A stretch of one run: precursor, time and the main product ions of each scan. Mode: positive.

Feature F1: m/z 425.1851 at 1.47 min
107.0493 = 246 / 129.0315 = 12 / 157.0474 = 192 / 185.0421 = 52 / 309.0962 = 21 / 319.1012 = 26 / 425.1806 = 1000

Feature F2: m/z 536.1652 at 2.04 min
91.9264 = 15 / 93.9231 = 13 / 116.8982 = 15 / 137.0234 = 83 / 146.0694 = 19 / 163.0394 = 25 / 177.0550 = 73 / 179.0346 = 22 / 258.0741 = 270 / 288.0880 = 18 / 301.0732 = 1000 / 313.0699 = 18 / 348.1082 = 60 / 366.1183 = 104 / 368.1139 = 19 / 482.1486 = 23 / 500.1562 = 78 / 518.1688 = 187

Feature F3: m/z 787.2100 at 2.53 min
84.0810 = 114 / 145.0284 = 272 / 163.0392 = 490 / 177.0549 = 1000 / 278.0725 = 36 / 299.0558 = 262 / 306.0655 = 131 / 313.0705 = 190 / 324.0758 = 321 / 325.0765 = 177 / 329.0659 = 403 / 343.0816 = 272 / 353.0669 = 168 / 367.0829 = 99 / 383.0779 = 105 / 395.0762 = 45 / 397.0950 = 37 / 409.0847 = 35 / 417.1346 = 33 / 427.0994 = 37 / 431.0981 = 110 / 435.1429 = 31 / 436.1460 = 42 / 445.1141 = 52 / 449.1113 = 107 / 463.1245 = 77 / 537.1555 = 81 / 538.1545 = 204

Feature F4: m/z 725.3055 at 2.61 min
75.8923 = 19 / 101.8643 = 22 / 152.0707 = 180 / 166.0862 = 153 / 172.0396 = 128 / 178.1797 = 21 / 182.0809 = 237 / 194.0813 = 1000 / 204.0656 = 912 / 212.0921 = 776 / 259.1073 = 44 / 283.1067 = 32 / 301.1183 = 108 / 315.1314 = 27 / 319.1290 = 101 / 323.1015 = 29 / 325.1187 = 98 / 333.1450 = 68 / 357.1452 = 112 / 505.8079 = 23 / 624.6498 = 24 / 721.5317 = 23

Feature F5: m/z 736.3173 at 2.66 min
128.8955 = 13 / 131.0493 = 25 / 137.0598 = 224 / 141.9049 = 12 / 151.0762 = 23 / 161.0599 = 27 / 162.0672 = 14 / 163.0755 = 22 / 175.0747 = 17 / 189.0898 = 22 / 198.0678 = 18 / 199.0747 = 19 / 213.0905 = 114 / 215.1081 = 15 / 219.1017 = 73 / 243.1015 = 117 / 255.1036 = 14 / 261.1110 = 16 / 273.1124 = 228 / 303.1040 = 18 / 317.1165 = 18 / 335.1248 = 21 / 349.1445 = 31 / 354.1456 = 55 / 367.1542 = 96 / 379.1549 = 53 / 397.1649 = 1000 / 712.7715 = 15

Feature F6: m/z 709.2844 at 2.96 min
136.0759 = 44 / 138.0915 = 23 / 166.0869 = 65 / 172.0394 = 101 / 204.0658 = 634 / 287.1036 = 16 / 295.1064 = 15 / 300.1101 = 19 / 311.1038 = 18 / 311.1401 = 14 / 318.1219 = 62 / 325.1184 = 99 / 327.1349 = 20 / 335.1032 = 56 / 337.1167 = 16 / 339.0974 = 47 / 339.1340 = 253 / 352.1049 = 13 / 354.1223 = 48 / 355.1289 = 193 / 357.1448 = 78 / 367.1293 = 437 / 371.1246 = 15 / 488.1816 = 117 / 492.2128 = 70 / 520.2081 = 1000 / 538.2197 = 22 / 552.2353 = 309

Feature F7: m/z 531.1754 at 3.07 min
93.0699 = 29 / 98.9753 = 132 / 107.0859 = 24 / 110.9757 = 30 / 116.9860 = 42 / 128.9865 = 27 / 158.9968 = 121 / 161.0130 = 23 / 170.9966 = 109 / 177.0075 = 78 / 182.9948 = 27 / 189.0075 = 81 / 201.0069 = 28 / 209.0854 = 22 / 219.0181 = 212 / 227.0940 = 18 / 231.0173 = 201 / 233.0854 = 27 / 237.0280 = 230 / 249.0284 = 588 / 251.0957 = 178 / 267.0381 = 23 / 269.1048 = 21 / 291.0389 = 573 / 353.1274 = 619 / 371.1389 = 42 / 485.1700 = 1000 / 527.4954 = 23

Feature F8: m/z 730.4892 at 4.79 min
79.9169 = 13 / 81.0703 = 22 / 95.0857 = 31 / 104.0521 = 15 / 118.1434 = 14 / 119.0850 = 14 / 280.2629 = 131 / 298.2725 = 147 / 316.2849 = 1000 / 319.3542 = 15 / 368.8635 = 16 / 486.9591 = 14 / 601.5204 = 25 / 676.3257 = 18

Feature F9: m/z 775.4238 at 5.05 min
97.0287 = 34 / 120.9816 = 28 / 142.1263 = 33 / 184.0731 = 42 / 465.2099 = 169 / 514.3044 = 36 / 551.2799 = 140 / 740.1413 = 36 / 775.4249 = 1000

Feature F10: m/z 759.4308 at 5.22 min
86.0966 = 134 / 87.0999 = 15 / 124.9999 = 72 / 184.0735 = 1000 / 185.0770 = 134 / 186.0779 = 27 / 574.4909 = 13 / 759.4279 = 48

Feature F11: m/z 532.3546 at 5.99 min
251.1664 = 21 / 263.0471 = 236 / 319.1094 = 478 / 322.7996 = 20 / 336.2223 = 23 / 375.1725 = 1000 / 431.2350 = 463 / 447.1035 = 27 / 487.2972 = 272 / 494.5596 = 23 / 532.3545 = 232

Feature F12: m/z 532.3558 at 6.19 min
139.8963 = 46 / 222.8217 = 52 / 263.0477 = 184 / 301.3345 = 53 / 319.1096 = 419 / 375.1731 = 1000 / 397.0413 = 51 / 430.4310 = 60 / 431.2327 = 356 / 487.2981 = 255 / 532.3553 = 303

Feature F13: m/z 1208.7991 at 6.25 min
107.0495 = 13 / 159.0807 = 143 / 163.1122 = 53 / 201.0912 = 709 / 203.1069 = 39 / 205.1226 = 17 / 215.1436 = 89 / 219.1748 = 213 / 257.1539 = 1000 / 259.1695 = 206 / 415.1764 = 27 / 563.2311 = 13 / 675.3472 = 18 / 727.3837 = 20 / 731.4158 = 15 / 783.4445 = 33

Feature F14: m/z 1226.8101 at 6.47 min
83.0494 = 21 / 111.0438 = 11 / 153.0549 = 36 / 163.1118 = 44 / 181.0497 = 107 / 181.1230 = 11 / 191.1066 = 59 / 209.1176 = 386 / 219.1013 = 47 / 219.1747 = 277 / 237.1125 = 1000 / 259.1696 = 29 / 265.1794 = 40 / 293.1747 = 379 / 527.2997 = 24

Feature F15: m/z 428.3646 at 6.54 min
81.0698 = 15 / 83.0857 = 18 / 109.1010 = 15 / 136.0881 = 31 / 137.0964 = 22 / 148.0856 = 12 / 164.0836 = 395 / 165.0914 = 1000 / 166.0951 = 64 / 177.0905 = 25 / 177.2299 = 13 / 183.8688 = 13 / 200.0062 = 15 / 205.1228 = 120 / 428.3652 = 760

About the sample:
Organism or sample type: Cucumis melo
Instrument: Q Exactive
Study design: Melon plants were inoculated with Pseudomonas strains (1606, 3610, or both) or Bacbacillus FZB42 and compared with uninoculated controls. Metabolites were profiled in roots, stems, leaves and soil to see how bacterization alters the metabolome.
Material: stem 1
Treatment: Bacillus FZB42
Title: bacterized plants
Tags: Bacterized plants
